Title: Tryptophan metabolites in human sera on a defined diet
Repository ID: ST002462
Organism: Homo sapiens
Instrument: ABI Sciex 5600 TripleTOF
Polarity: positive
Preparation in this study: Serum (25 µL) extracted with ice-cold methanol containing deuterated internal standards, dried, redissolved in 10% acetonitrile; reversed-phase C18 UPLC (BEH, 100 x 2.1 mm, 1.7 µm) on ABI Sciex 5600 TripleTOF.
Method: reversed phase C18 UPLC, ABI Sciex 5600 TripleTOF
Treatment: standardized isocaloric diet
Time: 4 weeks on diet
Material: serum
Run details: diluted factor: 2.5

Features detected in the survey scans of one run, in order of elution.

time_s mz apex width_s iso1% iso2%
879 354.236 4.1e2 11 - -
879 321.281 3.2e2 7 - -
879 307.299 2.8e2 14 - -
879 343.172 2.6e2 9 - -
879 433.384 2.5e2 7 - -
879 369.243 2.4e2 14 - -
879 429.307 2.4e2 12 - -
879 361.316 2.3e2 11 - -
879 349.280 2.0e2 9 - -
879 287.269 1.9e2 23 - -
879 349.225 1.8e2 12 - -
879 385.356 1.8e2 14 - -
879 473.391 1.8e2 12 - -
879 109.110 1.7e2 16 - -
879 491.391 1.7e2 18 - -
879 229.167 1.4e2 32 - -
879 235.231 1.4e2 21 - -
879 337.203 1.3e2 23 - -
879 241.277 1.1e2 32 - -
879 487.401 1.0e2 25 - -
879 267.262 1.0e2 16 - -
879 311.184 9.6e1 14 - -
879 187.078 9.3e1 18 - -
879 333.283 7.8e1 18 - -
879 137.145 7.8e1 32 - -
881 104.115 2.9e2 23 - -
881 420.340 2.1e2 21 - -
881 307.262 1.6e2 14 - -
881 399.313 1.5e2 18 - -
881 359.297 1.4e2 14 - -
881 421.340 1.1e2 14 - -
881 383.339 9.9e1 14 - -
881 54.036 9.6e1 23 - -
881 313.270 8.6e1 12 - -
881 255.224 8.6e1 32 - -
881 164.160 7.3e1 18 - -
883 274.687 2.4e2 18 - -
883 395.304 2.3e2 11 - -
883 379.327 9.8e1 21 - -
886 359.335 3.6e2 16 - -
886 114.101 2.9e2 147 - -
886 371.304 2.4e2 11 - -
886 428.852 1.5e2 14 - -
886 364.350 1.4e2 23 - -
886 451.670 1.0e2 14 - -
886 199.115 8.7e1 18 - -
888 361.209 2.4e2 21 - -
888 240.261 2.0e2 18 - -
888 356.334 1.9e2 25 - -
888 431.835 1.8e2 21 - -
888 235.195 1.3e2 16 - -
888 221.176 1.1e2 18 - -
888 432.438 8.6e1 25 - -
890 347.300 3.5e2 23 - -
890 186.077 2.9e2 60 - -
890 261.174 2.5e2 28 - -
890 364.353 2.3e2 87 - -
890 365.312 1.9e2 23 38 -
890 173.096 1.6e2 76 - -
890 459.367 1.5e2 25 - -
890 403.319 1.2e2 14 - -
890 449.684 7.6e1 14 - -
890 215.148 7.4e1 28 - -
890 167.051 6.3e1 23 - -
892 493.396 4.4e2 25 60 -
892 437.376 2.0e2 16 - -
895 407.290 4.5e2 11 - -
895 409.819 2.2e2 18 - -
895 387.300 2.2e2 25 - -
895 398.810 2.0e2 16 - -
895 95.093 1.9e2 18 - -
895 482.902 1.7e2 21 - -
895 421.983 8.6e1 18 - -
895 57.056 7.6e1 23 - -
895 84.003 7.0e1 44 - -
895 123.092 6.9e1 23 - -
895 84.966 5.7e1 28 - -
897 283.257 6.0e2 11 - -
897 480.396 4.8e2 14 - -
897 410.812 4.7e2 51 65 -
897 473.204 4.4e2 9 - -
897 419.366 4.2e2 32 - -
897 489.425 2.9e2 18 - -
897 423.316 2.8e2 48 - -
897 327.289 2.7e2 12 - -
897 361.310 2.2e2 12 - -
897 282.312 2.0e2 9 - -
897 465.411 1.9e2 30 - -
897 412.822 1.8e2 32 - -
897 444.391 1.8e2 25 - -
897 437.336 1.8e2 21 - -
897 377.362 1.7e2 60 - -
897 280.265 1.7e2 16 - -
897 400.318 1.6e2 34 - -
897 397.804 1.6e2 25 - -
897 424.828 1.6e2 64 - -
897 436.659 1.5e2 21 - -
897 421.309 1.5e2 16 - -
897 417.339 1.3e2 23 - -
897 483.711 1.3e2 18 - -
897 335.300 1.2e2 28 - -
897 358.343 1.0e2 21 - -
899 163.127 5.2e2 18 - -
899 312.289 4.7e2 9 - -
899 375.366 4.1e2 16 - -
899 479.895 3.1e2 18 - -
899 135.129 1.6e2 46 - -
899 453.369 1.6e2 18 - -
899 497.399 1.3e2 12 - -
899 296.292 1.2e2 16 - -
899 419.803 1.1e2 28 - -
899 81.076 1.1e2 44 - -
899 467.388 7.0e1 16 - -
902 482.875 4.3e2 16 - -
902 405.384 2.5e2 21 39 -
902 485.699 2.0e2 21 - -
902 371.403 1.8e2 51 - -
902 443.383 1.4e2 18 - -
902 339.224 7.3e1 21 - -
904 239.262 5.5e2 9 - -
904 452.366 2.8e2 28 - -
904 479.392 2.4e2 21 - -
904 124.975 2.3e2 172 - -
904 402.817 2.2e2 55 - -
904 313.182 2.0e2 14 - -
904 323.295 1.8e2 28 - -
904 229.153 1.7e2 18 - -
904 470.688 1.7e2 18 90 -
904 403.825 1.6e2 64 - -
904 253.244 1.4e2 32 - -
904 373.318 1.0e2 14 - -
904 99.976 9.8e1 46 - -
904 273.198 9.6e1 44 - -
904 383.867 9.5e1 28 - -
904 234.117 7.3e1 18 - -
906 491.359 5.4e2 21 - -
906 341.345 4.0e2 9 - -
906 300.179 1.9e2 55 - -
906 336.818 1.9e2 25 - -
906 329.309 1.9e2 9 - -
906 242.311 8.1e1 25 - -
906 185.135 7.9e1 32 - -
906 185.171 6.6e1 21 - -
906 243.238 6.5e1 9 - -
909 496.436 5.4e2 11 - -
909 457.879 1.9e2 21 61 -
909 469.376 1.7e2 21 - -
911 460.359 3.7e2 21 71 -
911 377.311 1.5e2 18 - -
911 463.358 1.4e2 23 - -
911 345.277 1.0e2 23 - -
911 449.862 8.1e1 14 - -
913 171.118 5.7e2 7 - -
913 142.136 4.9e2 18 - -
913 261.250 1.8e2 25 - -
913 339.216 1.2e2 23 - -
913 362.319 9.7e1 25 - -
915 239.262 5.9e2 12 - -
915 334.321 5.4e2 11 - -
915 461.381 4.4e2 21 - -
915 251.227 4.3e2 12 - -
915 487.399 4.3e2 14 - -
915 415.325 3.5e2 25 - -
915 421.382 3.1e2 16 - -
915 385.357 2.9e2 11 - -
915 445.417 2.7e2 14 - -
915 370.355 2.5e2 41 - -
915 422.813 2.5e2 44 - -
915 438.340 2.4e2 14 - -
915 485.371 2.4e2 14 - -
915 279.123 2.4e2 14 - -
915 229.168 2.3e2 14 - -
915 257.276 2.2e2 9 - -
915 477.373 2.1e2 14 - -
915 416.333 2.1e2 21 - -
915 356.337 2.1e2 48 - -
915 250.206 2.0e2 18 - -
915 226.240 1.8e2 14 - -
915 433.345 1.8e2 44 - -
915 344.332 1.7e2 41 - -
915 323.290 1.7e2 9 - -
915 299.292 1.7e2 18 - -
915 457.346 1.7e2 25 - -
915 375.292 1.6e2 21 - -
915 456.345 1.5e2 14 - -
915 364.857 1.5e2 21 - -
915 251.156 1.5e2 14 - -
915 127.050 1.4e2 18 - -
915 327.257 1.3e2 14 - -
915 420.804 1.3e2 23 - -
915 384.873 1.1e2 28 - -
915 317.251 1.1e2 32 - -
915 270.307 9.5e1 44 - -
915 405.422 9.1e1 25 - -
915 378.364 8.8e1 16 - -
915 326.416 8.7e1 32 - -
915 158.977 8.1e1 18 - -
915 149.147 7.5e1 14 - -
915 161.149 7.0e1 14 - -
918 321.277 6.3e2 12 - -
918 124.098 4.9e2 182 - -
918 52.021 4.0e2 16 - -
918 55.045 3.3e2 21 - -
918 174.650 2.1e2 16 - -
918 353.311 1.4e2 23 - -
918 175.151 1.2e2 14 - -
918 438.375 1.0e2 25 - -
918 121.112 9.5e1 51 - -
918 299.256 8.4e1 18 - -
918 188.074 8.3e1 25 - -
918 51.013 7.2e1 28 - -
918 102.099 5.2e1 28 - -
922 223.192 2.4e2 18 - -
922 389.309 2.3e2 23 - -
922 236.193 1.3e2 37 - -
922 347.299 1.2e2 28 - -
922 439.349 9.5e1 18 - -
925 439.390 2.0e2 21 - -
925 341.345 1.8e2 14 - -
925 221.177 1.6e2 18 - -
925 395.377 9.4e1 46 - -
925 405.343 9.3e1 18 - -
925 225.209 8.0e1 23 - -
925 391.403 7.3e1 18 - -
927 291.682 3.0e2 9 - -
929 351.344 8.1e1 16 - -
929 104.115 6.4e1 14 - -
932 277.247 6.1e2 11 - -
932 404.325 7.2e1 23 - -
932 397.429 5.4e1 16 - -
934 385.338 5.4e2 21 31 -
934 489.415 4.4e2 21 - -
934 441.344 4.0e2 25 - -
934 261.176 2.3e2 37 - -
934 361.314 2.1e2 14 - -
934 435.324 1.8e2 14 - -
934 336.212 1.3e2 12 - -
934 383.365 9.1e1 23 - -
934 377.866 8.5e1 14 - -
934 435.395 7.4e1 12 - -
934 339.315 6.8e1 16 - -
936 468.443 2.8e2 14 - -
936 424.413 1.8e2 14 - -
936 379.327 1.6e2 30 - -
936 313.180 1.2e2 21 - -
938 380.254 6.1e2 16 - -
938 463.397 3.6e2 14 36 -
938 430.428 3.3e2 78 - -
938 327.264 2.8e2 14 24 -
938 451.419 2.7e2 12 - -
938 407.383 2.7e2 18 - -
938 382.250 2.6e2 14 - -
938 496.396 2.5e2 25 - -
938 321.245 1.9e2 18 - -
938 352.287 7.5e1 28 - -
941 321.278 6.2e2 9 - -
941 305.280 4.2e2 16 - -
941 241.243 3.1e2 16 - -
941 341.218 2.3e2 16 - -
941 350.325 2.1e2 16 - -
941 373.317 2.0e2 14 - -
941 136.124 1.9e2 113 - -
941 424.324 1.6e2 16 - -
941 395.260 1.6e2 16 - -
941 118.096 1.3e2 143 - -
941 85.108 1.3e2 11 - -
941 445.425 1.1e2 21 - -
941 164.160 1.0e2 101 - -
941 97.072 1.0e2 14 - -
941 327.119 9.6e1 16 - -
941 406.387 9.2e1 23 - -
941 81.076 8.2e1 18 - -
941 194.140 5.4e1 23 - -
943 157.138 6.3e2 14 - -
943 181.177 5.0e2 14 - -
943 209.213 4.8e2 18 - -
943 389.315 4.5e2 18 - -
943 163.165 4.5e2 14 - -
943 339.222 4.2e2 16 - -
943 143.120 4.2e2 14 - -
943 195.194 4.2e2 14 - -
943 167.159 4.1e2 14 - -
943 335.164 3.7e2 62 - -
943 297.312 3.5e2 30 32 -
943 153.142 3.4e2 14 - -
943 199.226 3.3e2 11 - -
943 191.199 3.3e2 18 - -
943 149.146 3.3e2 11 - -
943 139.125 3.2e2 14 - -
943 113.142 3.2e2 14 - -
943 415.322 3.2e2 46 - -
943 186.077 3.1e2 113 - -
943 342.318 3.0e2 44 - -
943 228.222 3.0e2 23 - -
943 177.182 3.0e2 14 - -
943 129.102 3.0e2 14 - -
943 223.230 2.7e2 14 - -
943 127.160 2.6e2 14 - -
943 257.204 2.5e2 16 - -
943 151.163 2.5e2 11 - -
943 141.177 2.3e2 11 - -
943 135.129 2.2e2 14 - -
943 283.210 2.2e2 23 - -
943 323.293 2.2e2 14 - -
943 115.086 2.2e2 9 - -
943 295.258 2.1e2 11 - -
943 125.106 2.1e2 16 - -
943 155.194 2.0e2 11 - -
943 236.196 2.0e2 23 - -
943 383.337 1.9e2 25 - -
943 123.128 1.9e2 14 - -
943 350.241 1.9e2 23 - -
943 306.284 1.8e2 11 - -
943 354.229 1.8e2 14 - -
943 436.390 1.7e2 16 - -
943 385.380 1.6e2 16 - -
943 121.112 1.6e2 16 - -
943 264.450 1.6e2 16 - -
943 185.209 1.6e2 11 - -
943 109.110 1.6e2 18 - -
943 433.417 1.6e2 14 - -
943 211.191 1.5e2 11 - -
943 169.212 1.5e2 11 - -
943 137.145 1.5e2 16 - -
943 99.125 1.4e2 11 - -
943 205.215 1.4e2 16 - -
943 477.413 1.3e2 37 - -
943 367.377 1.2e2 28 - -
943 397.381 1.2e2 16 - -
943 97.109 1.2e2 21 - -
943 125.143 1.2e2 7 - -
943 301.176 1.1e2 28 - -
943 111.090 1.0e2 18 - -
943 221.177 1.0e2 18 - -
943 296.292 9.0e1 32 - -
943 261.248 8.4e1 21 - -
943 220.204 7.7e1 64 - -
943 100.084 6.0e1 28 - -
945 377.365 4.2e2 16 - -
945 223.193 3.9e2 9 - -
945 381.304 1.4e2 14 - -
945 207.196 1.3e2 30 - -
945 189.183 1.2e2 14 - -
945 352.238 9.1e1 23 - -
945 129.064 6.0e1 18 - -
945 237.136 5.2e1 37 - -
948 393.134 4.6e2 11 - -
948 447.436 1.9e2 51 - -
948 393.256 1.3e2 25 - -
948 497.407 1.2e2 21 - -
948 340.325 1.0e2 18 - -
948 427.295 6.1e1 37 - -
950 493.174 3.6e2 9 - -
950 311.293 2.9e2 18 - -
950 466.231 2.0e2 9 - -
950 351.291 1.7e2 21 - -
950 307.296 1.3e2 25 - -
950 361.353 7.1e1 23 - -
950 242.309 7.0e1 21 - -
950 105.079 5.5e1 18 - -
952 341.307 3.9e2 14 - -
952 489.382 2.0e2 18 - -
952 451.429 1.8e2 34 - -
952 431.400 1.5e2 16 - -
952 399.346 9.3e1 21 - -
952 343.234 9.0e1 18 - -
955 431.328 1.7e2 11 - -
955 205.109 1.2e2 32 - -
955 345.319 1.1e2 37 - -
955 393.377 9.8e1 32 - -
955 275.195 7.4e1 69 - -
957 445.383 2.4e2 23 - -
957 319.299 1.4e2 25 - -
957 382.271 1.2e2 18 - -
957 253.245 1.2e2 16 - -
957 416.326 1.1e2 23 - -
957 284.326 9.8e1 23 - -
959 250.203 1.5e2 28 - -
959 412.323 8.2e1 11 - -
961 279.412 5.7e2 11 - -
961 198.205 3.8e2 11 - -
961 435.324 3.6e2 9 - -
961 184.189 3.5e2 14 - -
961 224.225 3.2e2 9 - -
961 170.171 3.1e2 11 - -
961 165.180 2.9e2 14 - -
961 179.197 2.7e2 11 - -
961 156.153 2.5e2 14 - -
961 142.136 2.5e2 11 - -
961 423.303 2.4e2 21 - -
961 431.404 2.4e2 28 - -
961 210.207 2.3e2 9 - -
961 286.314 2.0e2 25 - -
961 196.190 1.9e2 11 - -
961 159.625 1.8e2 28 - -
961 128.119 1.7e2 14 - -
961 442.353 1.6e2 23 - -
961 238.242 1.4e2 16 - -
961 323.260 1.4e2 18 - -
961 329.285 1.2e2 18 - -
